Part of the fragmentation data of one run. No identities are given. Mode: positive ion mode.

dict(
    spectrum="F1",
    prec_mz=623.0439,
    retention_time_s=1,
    peakList=[(331.955, 8), (393.972, 19), (413.976, 11), (415.973, 14), (455.986, 18), (475.994, 23), (477.990, 35), (540.006, 100), (541.009, 14), (558.018, 30)]
)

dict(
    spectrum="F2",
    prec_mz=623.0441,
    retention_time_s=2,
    peakList=[(331.953, 10), (393.970, 17), (413.978, 13), (415.974, 12), (455.987, 23), (475.996, 21), (477.989, 38), (540.006, 100), (541.009, 11), (558.016, 36)]
)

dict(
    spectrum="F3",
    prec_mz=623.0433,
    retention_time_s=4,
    peakList=[(331.952, 7), (393.971, 16), (413.975, 12), (415.973, 14), (455.988, 15), (475.995, 19), (477.989, 35), (540.007, 100), (541.011, 10), (558.018, 30)]
)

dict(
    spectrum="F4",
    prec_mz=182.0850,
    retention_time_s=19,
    peakList=[(77.039, 11), (80.049, 5), (91.054, 100), (94.040, 5), (95.049, 31), (107.049, 29), (118.064, 6), (119.049, 28), (123.044, 10), (136.076, 16)]
)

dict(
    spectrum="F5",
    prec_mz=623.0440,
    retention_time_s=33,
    peakList=[(331.952, 9), (393.972, 22), (413.978, 12), (415.974, 13), (455.987, 19), (475.996, 22), (477.990, 35), (540.007, 100), (541.007, 13), (558.018, 34)]
)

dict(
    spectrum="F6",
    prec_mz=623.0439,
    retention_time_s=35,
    peakList=[(331.956, 8), (393.971, 21), (413.977, 9), (415.974, 12), (455.986, 19), (475.993, 19), (477.990, 38), (540.007, 100), (541.010, 10), (558.016, 33)]
)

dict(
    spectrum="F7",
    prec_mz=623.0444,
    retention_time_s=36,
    peakList=[(331.954, 11), (393.970, 20), (413.978, 12), (415.972, 10), (455.986, 18), (475.994, 20), (477.990, 29), (540.007, 100), (541.006, 13), (558.016, 29)]
)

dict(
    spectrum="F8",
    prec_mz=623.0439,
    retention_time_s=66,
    peakList=[(351.961, 11), (393.969, 15), (413.979, 14), (415.972, 14), (455.988, 23), (475.995, 19), (477.989, 37), (540.006, 100), (541.012, 13), (558.016, 37)]
)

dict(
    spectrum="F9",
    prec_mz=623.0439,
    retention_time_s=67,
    peakList=[(331.953, 10), (393.971, 21), (413.976, 11), (415.972, 12), (455.988, 15), (475.994, 16), (477.991, 34), (540.008, 100), (541.011, 14), (558.017, 28)]
)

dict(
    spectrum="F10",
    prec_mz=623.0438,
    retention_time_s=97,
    peakList=[(351.961, 8), (393.969, 17), (413.978, 17), (415.972, 13), (455.988, 18), (475.994, 17), (477.990, 35), (540.006, 100), (541.009, 12), (558.017, 31)]
)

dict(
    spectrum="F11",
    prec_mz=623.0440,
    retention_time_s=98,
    peakList=[(331.954, 11), (393.971, 21), (413.982, 11), (415.973, 11), (455.987, 14), (475.993, 19), (477.991, 34), (540.006, 100), (541.009, 9), (558.017, 31)]
)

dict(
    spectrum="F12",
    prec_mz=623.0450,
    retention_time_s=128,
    peakList=[(331.954, 10), (393.971, 21), (413.976, 16), (415.972, 15), (455.989, 16), (475.993, 19), (477.990, 45), (540.007, 100), (541.009, 10), (558.015, 31)]
)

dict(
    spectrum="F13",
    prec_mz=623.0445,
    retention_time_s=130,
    peakList=[(393.972, 15), (413.979, 10), (415.971, 16), (455.989, 20), (457.985, 8), (475.994, 19), (477.990, 40), (540.006, 100), (541.011, 10), (558.015, 35)]
)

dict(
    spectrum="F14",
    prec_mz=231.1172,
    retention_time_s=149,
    peakList=[(115.054, 11), (130.064, 24), (143.073, 100), (144.078, 9), (154.065, 13), (155.077, 10), (156.081, 20), (157.088, 15), (158.097, 38), (168.082, 28)]
)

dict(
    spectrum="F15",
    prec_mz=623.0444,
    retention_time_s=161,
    peakList=[(331.951, 6), (393.970, 15), (413.977, 9), (415.975, 11), (455.990, 16), (475.995, 14), (477.988, 36), (540.006, 100), (541.006, 9), (558.018, 33)]
)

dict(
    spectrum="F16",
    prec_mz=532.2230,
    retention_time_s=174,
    peakList=[(275.092, 12), (276.096, 7), (307.081, 5), (325.111, 5), (342.114, 7), (473.145, 100), (474.147, 43), (475.152, 5), (511.219, 4), (532.229, 5)]
)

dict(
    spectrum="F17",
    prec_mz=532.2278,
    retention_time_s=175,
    peakList=[(143.036, 8), (209.094, 5), (275.091, 13), (293.076, 8), (297.111, 7), (325.108, 5), (342.105, 6), (473.145, 100), (474.148, 23), (475.155, 6)]
)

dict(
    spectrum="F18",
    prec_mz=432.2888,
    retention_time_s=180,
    peakList=[(89.060, 85), (132.080, 16), (133.086, 100), (198.112, 20), (208.072, 22), (210.123, 22), (213.135, 19), (217.099, 19), (335.113, 16), (357.135, 16)]
)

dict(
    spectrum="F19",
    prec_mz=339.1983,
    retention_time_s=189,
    peakList=[(110.071, 12), (122.061, 11), (126.092, 14), (136.076, 52), (151.072, 11), (164.072, 17), (181.096, 23), (194.114, 11), (196.097, 100), (197.081, 36)]
)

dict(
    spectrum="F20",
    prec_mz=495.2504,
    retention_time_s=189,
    peakList=[(189.221, 9), (241.124, 17), (251.061, 9), (268.119, 11), (361.112, 10), (437.239, 100), (438.237, 27), (441.094, 9), (452.201, 9), (493.138, 10)]
)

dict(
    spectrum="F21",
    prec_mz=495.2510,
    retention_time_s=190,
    peakList=[(110.066, 27), (136.074, 24), (184.105, 24), (211.145, 27), (255.117, 23), (285.137, 25), (310.121, 24), (313.035, 30), (352.124, 24), (437.237, 100)]
)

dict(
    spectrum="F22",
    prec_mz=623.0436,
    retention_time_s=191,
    peakList=[(331.949, 10), (393.969, 17), (413.975, 13), (415.970, 12), (455.986, 20), (475.994, 20), (477.990, 46), (540.005, 100), (541.012, 11), (558.014, 29)]
)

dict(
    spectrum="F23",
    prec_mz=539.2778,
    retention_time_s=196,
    peakList=[(124.080, 14), (126.086, 15), (136.075, 16), (147.078, 14), (207.078, 19), (377.177, 15), (481.263, 100), (482.261, 18)]
)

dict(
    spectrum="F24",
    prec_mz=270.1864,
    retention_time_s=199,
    peakList=[(69.070, 7), (81.069, 7), (114.066, 11), (154.158, 22), (182.154, 100), (183.156, 9), (200.167, 18), (224.174, 35), (252.169, 67), (253.172, 9)]
)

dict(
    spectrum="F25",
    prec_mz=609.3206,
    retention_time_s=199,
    peakList=[(120.079, 67), (136.073, 73), (180.100, 68), (188.111, 62), (246.088, 67), (251.101, 78), (292.096, 73), (489.226, 100), (555.210, 66), (607.200, 89)]
)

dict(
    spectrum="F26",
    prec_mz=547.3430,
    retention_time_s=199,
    peakList=[(87.044, 15), (89.059, 89), (116.069, 10), (127.039, 7), (133.086, 100), (135.100, 7), (166.086, 9), (177.112, 45), (178.117, 9), (180.103, 8)]
)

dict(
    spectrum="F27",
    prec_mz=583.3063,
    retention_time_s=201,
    peakList=[(116.072, 41), (258.118, 56), (260.132, 44), (276.124, 100), (312.142, 97), (343.138, 44), (370.185, 38), (371.200, 46), (525.294, 55), (581.165, 46)]
)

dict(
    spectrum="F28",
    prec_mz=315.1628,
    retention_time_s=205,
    peakList=[(123.046, 19), (183.078, 21), (207.058, 24), (227.101, 23), (233.067, 18), (255.073, 20), (257.076, 22), (277.104, 49), (293.150, 33), (315.160, 100)]
)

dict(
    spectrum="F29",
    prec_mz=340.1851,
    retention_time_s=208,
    peakList=[(85.065, 80), (89.059, 92), (93.069, 95), (164.075, 76), (208.096, 71), (214.108, 92), (277.093, 100), (289.155, 83), (337.678, 100), (338.164, 76)]
)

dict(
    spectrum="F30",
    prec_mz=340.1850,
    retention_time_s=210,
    peakList=[(133.086, 23), (138.092, 32), (150.089, 24), (163.085, 28), (164.071, 100), (165.072, 25), (182.083, 27), (212.083, 25), (214.116, 31), (284.071, 32)]
)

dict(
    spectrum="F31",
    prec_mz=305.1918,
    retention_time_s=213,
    peakList=[(107.070, 6), (108.080, 5), (120.081, 26), (121.088, 32), (137.042, 7), (138.091, 22), (162.093, 16), (180.101, 100), (181.106, 12), (189.046, 5)]
)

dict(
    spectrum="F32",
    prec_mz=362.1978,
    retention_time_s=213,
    peakList=[(126.103, 44), (177.109, 54), (206.116, 78), (227.120, 51), (245.067, 89), (314.980, 46), (335.050, 44), (343.070, 46), (343.129, 51), (359.680, 100)]
)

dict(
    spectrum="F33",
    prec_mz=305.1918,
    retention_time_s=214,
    peakList=[(83.085, 8), (110.095, 8), (120.080, 18), (121.088, 24), (126.091, 5), (136.112, 6), (138.090, 18), (162.090, 6), (180.101, 100), (181.108, 8)]
)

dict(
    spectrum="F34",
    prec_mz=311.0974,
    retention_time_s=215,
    peakList=[(131.050, 17), (206.072, 17), (221.097, 34), (223.076, 100), (225.093, 22), (231.080, 86), (233.058, 20), (237.090, 18), (249.092, 52), (251.069, 33)]
)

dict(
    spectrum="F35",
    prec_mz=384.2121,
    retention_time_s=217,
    peakList=[(86.096, 56), (89.061, 49), (112.089, 47), (137.059, 47), (144.080, 81), (177.112, 47), (180.101, 100), (260.128, 84), (359.685, 57), (365.149, 51)]
)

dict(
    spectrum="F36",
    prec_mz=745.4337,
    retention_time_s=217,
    peakList=[(201.125, 21), (207.071, 17), (218.030, 20), (244.129, 100), (314.208, 20), (319.158, 16), (405.122, 16), (430.210, 14), (438.354, 17), (553.136, 13)]
)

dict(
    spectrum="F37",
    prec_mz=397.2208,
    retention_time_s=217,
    peakList=[(72.080, 6), (83.091, 7), (180.102, 10), (198.092, 7), (201.101, 7), (212.111, 19), (254.116, 6), (257.102, 12), (272.127, 100), (273.134, 24)]
)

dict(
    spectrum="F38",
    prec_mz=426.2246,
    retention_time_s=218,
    peakList=[(83.048, 27), (126.090, 28), (144.077, 50), (169.074, 31), (180.101, 100), (188.920, 29), (271.105, 43), (380.080, 28), (409.149, 28), (424.168, 43)]
)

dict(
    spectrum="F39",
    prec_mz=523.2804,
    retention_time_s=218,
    peakList=[(70.065, 31), (123.044, 44), (180.100, 92), (339.136, 27), (396.160, 28), (520.196, 27), (520.259, 100), (520.768, 35), (521.207, 36), (521.264, 35)]
)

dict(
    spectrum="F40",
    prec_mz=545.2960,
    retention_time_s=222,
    peakList=[(89.059, 26), (99.043, 25), (168.100, 27), (177.114, 43), (180.101, 35), (243.136, 23), (355.161, 24), (417.457, 23), (542.279, 100), (542.783, 76)]
)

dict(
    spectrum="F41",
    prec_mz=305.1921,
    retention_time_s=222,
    peakList=[(95.085, 29), (108.081, 44), (120.080, 40), (121.088, 32), (124.075, 38), (138.091, 29), (162.091, 20), (166.087, 10), (180.102, 100), (245.163, 9)]
)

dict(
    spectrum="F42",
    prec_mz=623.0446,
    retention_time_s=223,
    peakList=[(331.959, 9), (393.970, 19), (413.977, 9), (415.971, 16), (455.988, 21), (475.993, 18), (477.989, 30), (540.006, 100), (541.011, 11), (558.017, 30)]
)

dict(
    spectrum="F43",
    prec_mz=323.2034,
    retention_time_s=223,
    peakList=[(95.086, 13), (108.081, 100), (120.080, 14), (124.076, 14), (138.090, 23), (150.091, 8), (156.101, 7), (168.102, 21), (180.102, 62), (245.162, 11)]
)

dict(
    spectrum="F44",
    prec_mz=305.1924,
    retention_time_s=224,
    peakList=[(95.085, 16), (108.080, 35), (120.080, 29), (121.087, 25), (122.095, 10), (124.076, 35), (138.091, 24), (162.091, 14), (166.085, 9), (180.102, 100)]
)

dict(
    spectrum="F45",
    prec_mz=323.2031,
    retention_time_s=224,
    peakList=[(95.085, 10), (108.081, 100), (109.083, 10), (120.081, 9), (121.091, 8), (124.076, 14), (138.092, 17), (168.101, 25), (180.102, 58), (245.165, 14)]
)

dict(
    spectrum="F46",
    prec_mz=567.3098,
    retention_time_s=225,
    peakList=[(133.085, 39), (163.039, 27), (180.101, 41), (201.106, 33), (305.184, 40), (547.281, 26), (564.290, 100), (564.788, 78), (565.230, 33), (565.292, 89)]
)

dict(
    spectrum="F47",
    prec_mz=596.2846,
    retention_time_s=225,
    peakList=[(180.102, 11), (217.072, 7), (274.123, 6), (290.082, 7), (290.135, 7), (292.095, 100), (293.099, 20), (345.184, 11), (472.237, 15), (473.261, 7)]
)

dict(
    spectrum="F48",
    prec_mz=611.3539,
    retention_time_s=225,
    peakList=[(126.092, 11), (343.165, 30), (344.175, 66), (345.181, 100), (470.267, 98), (471.267, 28), (486.257, 74), (487.268, 30), (608.815, 11), (609.324, 16)]
)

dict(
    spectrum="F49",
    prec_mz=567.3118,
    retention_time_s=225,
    peakList=[(89.060, 65), (177.111, 48), (180.102, 60), (293.184, 74), (305.191, 80), (564.240, 48), (564.285, 100), (565.200, 94), (565.249, 58), (565.290, 68)]
)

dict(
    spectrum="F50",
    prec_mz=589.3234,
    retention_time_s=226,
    peakList=[(89.058, 26), (180.100, 43), (349.186, 24), (499.022, 23), (586.046, 21), (586.303, 100), (586.802, 63), (587.180, 22), (587.267, 24), (587.303, 35)]
)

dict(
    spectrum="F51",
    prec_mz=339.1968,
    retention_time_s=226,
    peakList=[(83.084, 4), (120.080, 4), (126.090, 7), (136.076, 60), (137.077, 4), (164.070, 100), (165.073, 6), (180.103, 11), (182.082, 8), (303.138, 3)]
)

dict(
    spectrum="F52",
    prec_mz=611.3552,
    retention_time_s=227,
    peakList=[(142.085, 6), (166.087, 6), (343.168, 6), (345.181, 70), (346.185, 14), (470.265, 100), (471.270, 36), (472.273, 8), (486.260, 77), (487.262, 16)]
)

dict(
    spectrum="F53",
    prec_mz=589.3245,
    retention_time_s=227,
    peakList=[(89.060, 21), (133.085, 42), (177.110, 17), (180.100, 45), (181.104, 22), (549.853, 16), (586.044, 34), (586.302, 100), (586.810, 63), (587.307, 52)]
)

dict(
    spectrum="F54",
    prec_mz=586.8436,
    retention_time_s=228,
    peakList=[(133.086, 51), (177.113, 39), (180.104, 100), (217.106, 34), (245.185, 44), (349.189, 32), (453.213, 47), (524.503, 34), (539.866, 34), (584.295, 66)]
)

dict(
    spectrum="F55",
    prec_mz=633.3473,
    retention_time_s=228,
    peakList=[(343.164, 86), (356.181, 41), (437.246, 63), (469.247, 53), (567.306, 66), (614.812, 44), (622.331, 41), (630.295, 43), (630.342, 100), (631.164, 89)]
)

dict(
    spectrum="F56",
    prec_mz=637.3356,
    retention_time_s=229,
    peakList=[(343.165, 32), (344.173, 100), (345.176, 20), (346.179, 3), (468.249, 3), (469.258, 21), (470.262, 8), (512.240, 15), (513.244, 4)]
)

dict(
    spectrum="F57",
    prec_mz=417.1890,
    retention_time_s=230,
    peakList=[(107.049, 65), (108.052, 8), (130.065, 47), (132.078, 7), (146.059, 28), (188.070, 100), (189.073, 14), (234.091, 13), (294.116, 17), (295.114, 8)]
)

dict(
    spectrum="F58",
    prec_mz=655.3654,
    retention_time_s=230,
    peakList=[(89.059, 28), (305.189, 23), (497.120, 22), (525.291, 24), (596.192, 28), (619.235, 27), (637.324, 24), (652.345, 100), (653.314, 37), (653.345, 56)]
)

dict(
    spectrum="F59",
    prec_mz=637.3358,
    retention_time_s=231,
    peakList=[(343.165, 31), (344.174, 100), (345.177, 24), (346.177, 3), (469.257, 21), (470.262, 9), (512.239, 18), (513.243, 5), (633.838, 3), (634.345, 2)]
)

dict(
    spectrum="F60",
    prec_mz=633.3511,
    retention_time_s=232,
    peakList=[(133.084, 36), (177.111, 28), (180.104, 45), (311.081, 36), (333.072, 24), (344.174, 42), (469.261, 52), (630.330, 100), (630.828, 42), (631.337, 59)]
)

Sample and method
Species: Homo sapiens
Acquired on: maXis
Preparation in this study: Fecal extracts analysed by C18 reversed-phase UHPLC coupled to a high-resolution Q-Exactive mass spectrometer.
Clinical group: healthy
Material: feces
Study: IBD Severity Part 2 Human Samples
Tags: Human, IBD, Fecal, Serum
